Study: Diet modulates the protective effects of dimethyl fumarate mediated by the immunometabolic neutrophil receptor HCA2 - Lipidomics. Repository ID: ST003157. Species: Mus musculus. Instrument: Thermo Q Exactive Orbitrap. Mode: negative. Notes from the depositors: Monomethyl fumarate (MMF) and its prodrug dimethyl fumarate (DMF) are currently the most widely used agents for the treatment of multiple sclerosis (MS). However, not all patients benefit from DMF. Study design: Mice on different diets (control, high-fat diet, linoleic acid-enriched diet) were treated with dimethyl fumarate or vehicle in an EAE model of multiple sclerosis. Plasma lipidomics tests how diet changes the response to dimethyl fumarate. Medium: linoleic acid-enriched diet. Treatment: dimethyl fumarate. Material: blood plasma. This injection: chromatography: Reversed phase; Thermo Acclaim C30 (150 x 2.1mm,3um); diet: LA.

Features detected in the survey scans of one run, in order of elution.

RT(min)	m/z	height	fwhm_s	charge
10.86	803.621	1.7e5	12	-
10.89	864.612	1.0e6	16	1
10.89	2541.751	9.5e5	16	1
10.89	2517.752	6.2e5	16	1
10.89	936.597	4.4e5	12	1
10.89	896.604	2.8e5	12	-
10.89	2560.726	2.0e5	12	-
10.96	814.597	1.1e6	19	-
10.96	833.555	7.8e5	12	-
10.96	1800.157	6.5e5	12	1
10.96	1001.530	3.9e5	16	-
11.00	840.609	7.6e5	27	-
11.00	1454.869	5.5e5	21	-
11.00	690.508	2.6e5	15	-
11.06	1776.144	7.3e5	13	1
11.06	2495.761	7.1e5	21	1
11.06	1711.188	6.9e5	21	-
11.06	2483.748	6.8e5	17	1
11.06	2528.741	5.5e5	13	-
11.06	2561.728	3.1e5	13	1
11.06	1626.196	2.5e5	34	-
11.11	2376.753	1.1e6	18	1
11.11	829.949	8.9e5	20	2
11.11	774.546	8.4e5	18	1
11.11	1660.209	7.4e5	15	1
11.11	1606.160	7.4e5	20	1
11.11	831.214	7.1e5	15	-
11.11	2288.707	5.8e5	11	-
11.11	976.526	4.5e5	27	-
11.11	830.954	4.5e5	20	-
11.11	724.529	3.4e5	20	-
11.11	266.861	2.7e5	18	-
11.11	508.341	1.9e5	20	-
11.11	269.646	1.5e5	27	-
11.17	267.092	1.2e6	15	-
11.17	584.526	1.1e6	11	-
11.17	266.869	1.1e6	15	3
11.17	847.584	6.4e5	28	-
11.17	279.233	6.0e5	15	-
11.17	404.047	5.5e5	15	2
11.17	872.605	5.5e5	15	1
11.17	404.298	5.3e5	15	-
11.17	1743.150	3.7e5	18	-
11.17	2415.780	3.6e5	15	1
11.17	699.496	3.3e5	18	-
11.17	267.314	2.8e5	15	-
11.17	703.549	2.6e5	21	-
11.17	2391.761	2.4e5	27	1
11.17	838.556	2.3e5	28	-
11.17	283.264	1.9e5	28	-
11.17	281.852	1.6e5	15	-
11.17	274.423	1.0e5	15	-
11.24	1528.129	6.3e5	24	1
11.24	862.597	4.4e5	17	-
11.30	850.562	1.1e6	17	-
11.30	792.557	9.1e5	13	1
11.30	912.594	5.9e5	35	1
11.30	2537.737	4.9e5	28	1
11.30	1604.182	4.8e5	13	1
11.30	1628.189	3.8e5	21	1
11.35	2406.710	1.0e6	9	-
11.35	758.535	4.7e5	17	-
11.35	2434.735	2.9e5	31	1
11.35	852.572	2.9e5	24	-
11.40	834.565	9.8e5	17	1
11.40	1689.107	4.1e5	13	1
11.40	782.570	3.0e5	13	-
11.40	1644.960	3.0e5	13	1
11.40	923.586	2.2e5	17	-
11.40	784.552	1.4e5	13	-
11.40	1615.168	1.3e5	13	-
11.46	1752.158	1.1e6	28	1
11.46	931.553	1.0e6	14	1
11.46	921.632	9.1e5	17	1
11.46	1639.240	7.6e5	14	-
11.46	892.607	5.8e5	17	1
11.46	902.518	5.7e5	17	-
11.46	1707.226	4.0e5	17	1
11.46	1480.889	2.7e5	21	1
11.46	1575.187	2.5e5	14	-
11.46	1659.164	2.5e5	17	-
11.46	582.547	2.1e5	18	-
11.46	2493.803	1.6e5	39	-
11.46	2605.726	1.5e5	17	1
11.46	1028.539	1.2e5	21	-
11.52	471.385	1.2e6	14	-
11.52	1034.556	1.1e6	17	1
11.52	901.589	6.7e5	35	-
11.52	815.632	6.1e5	14	-
11.52	1820.146	5.5e5	17	1
11.52	872.564	3.4e5	31	-
11.52	1889.136	3.0e5	14	-
11.52	1775.213	2.1e5	14	-
11.52	980.586	1.6e5	14	-
11.52	808.587	9.2e4	14	-
11.59	762.567	9.4e5	18	1
11.59	789.615	6.6e5	14	1
11.59	780.592	4.6e5	18	-
11.59	1618.943	4.5e5	10	-
11.59	914.650	4.2e5	14	-
11.59	879.661	4.0e5	14	-
11.59	1626.205	2.8e5	32	1
11.64	1440.859	1.1e6	18	1
11.64	1016.585	1.0e6	22	1
11.64	1784.203	9.6e5	14	1
11.64	1528.132	8.4e5	14	1
11.64	1647.137	4.2e5	18	-
11.64	1852.188	3.5e5	14	-
11.64	962.609	2.8e5	22	1
11.64	2452.785	2.7e5	14	1
11.64	897.597	2.5e5	18	-
11.64	2521.781	2.2e5	28	-
11.64	2413.766	1.9e5	21	-
11.64	1722.191	1.8e5	14	1
11.64	1713.200	1.4e5	18	-
11.64	760.549	1.1e5	22	-
11.70	2527.814	9.4e5	11	1
11.70	1654.206	8.4e5	14	1
11.70	1623.137	5.8e5	14	1
11.70	2478.802	5.3e5	14	1
11.70	2365.750	4.4e5	14	1
11.70	870.579	4.3e5	18	1
11.70	1676.221	4.3e5	18	1
11.70	2546.785	4.0e5	18	1
11.70	1652.221	3.7e5	18	1
11.70	728.561	3.6e5	14	-
11.70	1681.227	3.2e5	18	1
11.70	2595.795	3.2e5	15	1
11.70	2459.739	2.3e5	18	-
11.70	2416.761	1.8e5	25	1
11.70	1725.205	1.7e5	30	-
11.70	2535.786	1.6e5	18	-
11.70	2666.789	1.2e5	15	-
11.70	2537.776	1.1e5	24	-
11.70	2613.764	1.0e5	25	1
11.70	2562.774	9.3e4	39	-
11.76	900.635	9.9e5	27	1
11.76	2571.795	6.7e5	18	1
11.76	1828.188	6.4e5	25	1
11.76	724.531	5.6e5	15	-
11.76	857.681	3.9e5	18	-
11.76	2467.806	3.2e5	15	-
11.76	2639.783	2.9e5	22	1
11.76	2441.794	2.5e5	15	1
11.76	797.531	2.3e5	18	-
11.76	1562.151	1.8e5	15	1
11.76	2509.795	1.8e5	18	-
11.76	1728.175	1.2e5	34	-
11.76	2565.764	9.7e4	36	-
11.83	1586.150	7.3e5	15	1
11.83	846.579	7.2e5	30	-
11.83	841.649	5.8e5	15	1
11.83	1472.884	5.7e5	15	1
11.83	886.580	4.8e5	25	1
11.83	800.564	4.4e5	15	-
11.83	848.581	3.5e5	30	1
11.83	2615.782	2.7e5	30	1
11.83	1698.187	2.6e5	22	1
11.83	1896.177	2.6e5	22	1
11.83	2522.788	2.2e5	30	1
11.83	1660.180	1.7e5	45	-
11.83	2511.786	1.7e5	15	-
11.83	2708.766	1.5e5	25	1
11.83	1766.177	1.5e5	48	1
11.83	1614.177	1.3e5	15	-
11.83	1750.216	1.3e5	24	-
11.83	2579.775	1.1e5	22	-
11.89	838.598	9.4e5	17	1
11.89	784.551	7.6e5	15	1
11.89	842.536	5.3e5	15	-
11.89	1600.192	1.9e5	22	1
11.89	1470.868	1.9e5	13	-
11.89	1686.206	1.8e5	20	-
11.89	986.568	1.6e5	23	-
11.89	1004.543	1.3e5	21	-
11.89	1650.205	1.3e5	18	-
11.89	954.568	1.2e5	22	-
11.95	704.561	1.1e6	20	1
11.95	1602.205	1.1e6	19	1
11.95	1804.190	1.0e6	27	1
11.95	810.567	8.7e5	16	1
11.95	1576.189	6.1e5	20	1
11.95	1712.187	3.3e5	37	1
11.95	2413.802	1.5e5	16	1
11.95	2590.764	1.5e5	30	1
11.95	1754.190	1.3e5	22	-
11.95	2659.758	1.2e5	16	1
11.95	1794.168	1.1e5	26	1
11.95	853.579	1.0e5	33	-
11.95	1803.178	8.8e4	12	-
11.95	1823.174	8.6e4	22	-
11.95	2633.762	8.6e4	12	-
12.00	850.644	1.1e6	16	1
12.00	1739.205	6.2e5	30	1
12.00	804.638	5.5e5	12	1
12.00	1872.176	5.3e5	26	1
12.00	1778.177	3.0e5	23	1
12.00	939.616	2.1e5	33	-
12.00	2683.762	1.8e5	30	1
12.00	1846.162	1.7e5	44	-
12.00	1070.529	1.6e5	22	-
12.00	941.589	1.4e5	22	-
12.00	2751.745	1.2e5	16	1
12.00	1818.204	9.6e4	16	-
12.00	2566.773	9.5e4	12	-
12.00	2620.761	9.5e4	12	-
12.00	1889.159	9.1e4	22	1
12.00	2564.779	7.8e4	12	-
12.05	914.566	3.1e5	26	1
12.05	1940.164	2.9e5	22	1
12.05	863.568	2.7e5	16	-
12.05	936.597	2.4e5	18	1
12.05	815.631	2.0e5	15	-
12.05	1006.601	1.9e5	29	1
12.05	982.557	1.7e5	18	1
12.05	808.584	1.7e5	12	-
12.05	1673.206	1.6e5	12	-
12.05	780.564	1.2e5	15	-
12.05	1749.210	1.2e5	12	-
12.05	1054.558	1.1e5	12	-
12.05	1862.153	1.0e5	26	1
12.05	968.623	1.0e5	33	-
12.05	1138.518	9.8e4	26	-
12.05	1077.564	9.7e4	19	-
12.05	790.524	7.7e4	15	-
12.10	1466.875	7.6e5	18	1
12.10	1128.560	7.1e5	25	1
12.10	752.562	6.1e5	12	1
12.10	2008.152	1.6e5	26	1
12.10	1074.589	1.5e5	22	1
12.10	1848.163	1.3e5	22	-
12.10	1004.583	1.2e5	12	-
12.10	2077.143	1.2e5	15	-
12.10	1629.228	1.2e5	18	-
12.10	1009.578	1.1e5	22	-
12.10	1142.576	1.0e5	19	-
12.10	1915.152	1.0e5	22	-
12.10	860.590	7.4e4	16	-
12.10	1145.549	6.7e4	16	-
12.15	1196.547	3.6e5	22	1
12.15	844.653	2.6e5	12	1
12.15	905.679	2.4e5	16	1
12.15	1264.532	2.3e5	19	1
12.15	786.614	2.2e5	12	1
12.15	1034.555	2.1e5	25	1
12.15	674.515	2.1e5	16	-
12.15	901.584	2.0e5	13	-
12.15	926.569	2.0e5	13	-
12.15	927.573	2.0e5	19	-
12.15	798.647	2.0e5	12	-
12.15	740.608	1.8e5	16	-
12.15	1050.543	1.5e5	22	1
12.15	405.190	1.2e5	33	-
12.15	1332.521	1.0e5	13	-
12.15	1118.530	7.9e4	19	-
12.15	1782.185	7.5e4	20	-
12.15	887.568	7.4e4	13	-
12.20	860.545	6.9e5	13	1
12.20	772.633	3.6e5	13	-
12.20	928.534	3.0e5	13	-
12.20	756.593	2.4e5	22	1
12.20	1702.197	2.3e5	13	-
12.20	1769.176	1.8e5	22	1
12.20	885.604	1.2e5	13	-
12.20	922.581	1.1e5	25	-
12.20	995.561	8.8e4	16	-
12.20	1675.164	8.7e4	13	-
12.20	940.549	8.5e4	13	-
12.20	1170.527	7.5e4	13	-
12.20	378.154	6.3e4	14	-
12.25	844.550	8.3e5	14	-
12.25	1025.559	6.1e5	14	-
12.25	836.545	5.7e5	14	-
12.25	730.543	1.4e5	22	-
12.31	866.630	9.7e5	20	1
12.31	738.511	4.2e5	13	-
12.31	980.584	4.1e5	13	-
12.31	956.678	3.3e5	13	-
12.31	786.567	2.5e5	17	-
12.31	876.592	2.4e5	29	-
12.31	1048.574	2.3e5	11	-
12.37	950.613	1.1e6	17	1
12.37	780.593	9.6e5	17	1
12.37	784.588	9.5e5	17	1
12.37	912.597	7.8e5	21	1
12.37	726.547	7.5e5	21	1
12.37	908.601	6.9e5	14	1
12.37	855.662	4.4e5	24	-
12.37	834.569	3.8e5	21	1
12.37	1018.603	3.4e5	21	1
12.37	1792.198	1.6e5	16	-
12.42	818.533	1.1e6	17	1
12.42	822.604	9.8e5	14	1
12.42	1656.220	8.6e5	14	1
12.42	1652.224	7.3e5	14	1
12.42	1562.152	6.8e5	14	1
12.42	873.597	5.1e5	25	1
12.42	1762.220	5.1e5	17	1
12.42	1522.900	4.6e5	17	1
12.42	1720.207	3.2e5	14	1
12.42	810.567	3.2e5	17	-
12.42	1724.206	2.8e5	24	1
12.42	1831.207	2.2e5	17	-
12.42	1589.174	1.8e5	17	-
12.42	2276.488	1.6e5	14	1
12.42	815.601	1.5e5	14	-
12.42	909.645	1.4e5	29	-
12.48	1574.553	1.1e6	14	2
12.48	2480.814	9.6e5	14	1
12.48	900.635	7.9e5	18	1
12.48	846.580	7.8e5	18	1
12.48	1921.188	7.4e5	14	-
12.48	343.995	6.4e5	41	-
12.48	1980.856	6.2e5	14	2
12.48	1608.545	5.9e5	14	2
12.48	1921.686	5.9e5	14	-
12.48	1002.539	4.7e5	22	1
12.48	1514.881	4.7e5	14	2
12.48	2360.476	4.5e5	14	1
12.48	938.612	4.4e5	22	1
12.48	2014.845	4.1e5	14	2
12.48	1643.044	4.0e5	14	2
12.48	1482.088	3.9e5	14	-
12.48	2547.799	3.8e5	21	1
12.48	293.176	3.5e5	54	1
12.48	2049.343	3.3e5	14	-
12.48	1203.247	3.1e5	14	-
12.48	870.668	3.1e5	10	-
12.48	1569.553	2.7e5	18	-
12.48	1549.382	2.6e5	14	-
12.48	810.605	2.6e5	35	-
12.48	1570.054	2.3e5	14	-
12.48	1070.528	2.1e5	25	1
12.48	2429.456	2.1e5	14	1
12.48	2615.790	2.1e5	18	1
12.48	797.532	2.0e5	14	-
12.48	325.185	1.4e5	38	-
12.48	1615.172	1.3e5	14	-
12.48	315.042	1.2e5	38	-
12.54	1804.190	9.7e5	22	1
12.54	1872.174	4.1e5	17	-
12.54	856.678	3.8e5	17	1
12.54	1874.181	3.0e5	22	-
12.54	1677.539	2.5e5	14	-
12.54	2684.771	1.8e5	14	1
12.60	1562.066	3.1e5	18	2
12.60	892.643	2.6e5	15	-
12.60	362.167	1.2e5	51	-
12.67	1712.202	6.4e5	14	1
12.67	875.585	5.9e5	35	-
12.67	906.623	5.5e5	14	-
12.67	2268.489	4.4e5	14	1
12.67	1780.194	3.3e5	15	1
12.67	995.599	1.1e5	21	-
12.73	610.542	9.9e5	14	-
12.73	1551.054	6.4e5	10	-
12.73	702.547	5.0e5	25	1
12.73	2406.834	4.2e5	14	-
12.73	1659.225	4.1e5	36	1
12.73	872.627	2.9e5	28	-
12.78	2381.797	9.1e5	10	1
12.78	799.604	7.2e5	14	-
12.78	2327.157	7.0e5	10	-
12.78	1572.037	5.7e5	18	-
12.78	1931.347	4.9e5	10	2
12.78	2379.834	4.3e5	18	-
12.78	2501.817	4.0e5	14	1
12.78	1637.202	2.9e5	31	-
12.78	834.252	2.7e5	17	-
12.84	1634.231	1.1e6	17	1
12.84	914.613	6.7e5	30	1
12.84	1514.151	6.2e5	15	1
12.84	1438.884	5.9e5	14	-
12.84	849.595	5.6e5	37	1
12.84	267.764	5.1e5	15	-
12.84	1665.246	4.6e5	17	-
12.84	267.541	4.3e5	15	3
12.84	1702.219	3.2e5	28	1
12.84	281.248	3.0e5	15	-
12.84	405.306	2.8e5	15	-
12.84	874.622	2.8e5	15	-
12.84	405.055	2.6e5	15	-
12.84	2421.832	2.6e5	21	1
12.84	840.573	1.7e5	31	-
12.84	1639.210	1.5e5	24	-
12.84	2397.784	1.4e5	18	1
12.84	283.264	1.1e5	15	-
12.90	267.653	6.6e5	15	-
12.90	794.566	5.5e5	15	-
12.90	1610.188	5.2e5	24	1
12.90	1542.181	3.6e5	11	-
12.90	1486.906	3.5e5	14	1
12.90	772.646	3.4e5	18	-
12.90	836.583	2.7e5	28	1
12.90	962.568	2.5e5	28	1
12.90	701.511	2.3e5	15	-
12.90	275.206	1.6e5	18	-
12.90	275.318	1.1e5	18	-
12.90	275.094	1.0e5	15	-
12.96	978.542	1.1e6	18	1
